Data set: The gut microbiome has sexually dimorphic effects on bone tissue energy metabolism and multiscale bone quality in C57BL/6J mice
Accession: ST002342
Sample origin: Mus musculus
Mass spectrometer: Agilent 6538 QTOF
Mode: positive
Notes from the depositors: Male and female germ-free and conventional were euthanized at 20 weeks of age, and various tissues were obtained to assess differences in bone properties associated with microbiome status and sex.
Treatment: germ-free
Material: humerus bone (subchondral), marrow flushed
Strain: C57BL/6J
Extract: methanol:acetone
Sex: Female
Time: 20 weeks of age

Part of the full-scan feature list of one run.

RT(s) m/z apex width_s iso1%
424 482.314 4.6e3 5 -
425 510.383 8.4e3 5 -
425 116.069 5.2e3 67 -
425 217.097 4.6e3 12 -
425 120.078 3.0e3 79 -
427 530.351 7.7e3 5 -
427 198.121 6.5e3 25 -
427 490.283 5.2e3 5 -
428 154.129 7.7e3 22 -
428 236.076 5.0e3 26 -
428 506.353 4.7e3 5 -
428 113.935 4.6e3 41 -
428 122.903 2.7e3 25 -
430 504.336 9.6e3 7 -
430 139.104 5.4e3 27 -
430 217.103 4.6e3 29 -
430 288.014 2.7e3 15 -
430 132.075 2.7e3 52 -
430 132.928 2.4e3 15 -
430 126.997 2.4e3 49 -
430 126.089 2.1e3 11 -
431 425.891 3.4e3 7 -
431 124.163 3.3e3 80 -
432 120.968 5.4e3 18 -
432 141.933 3.4e3 75 -
432 124.237 1.8e3 10 -
434 633.333 4.7e3 11 -
434 123.154 2.1e3 215 -
434 122.141 1.6e3 5 -
435 166.128 4.2e3 7 -
435 176.118 2.9e3 20 -
436 111.943 7.8e3 11 -
436 113.939 4.3e3 12 -
438 114.955 6.8e3 165 -
438 174.143 3.5e3 236 -
438 162.123 2.9e3 129 -
439 656.347 6.7e3 10 90
439 146.064 3.9e3 33 -
439 116.947 3.2e3 30 -
439 124.264 1.7e3 7 -
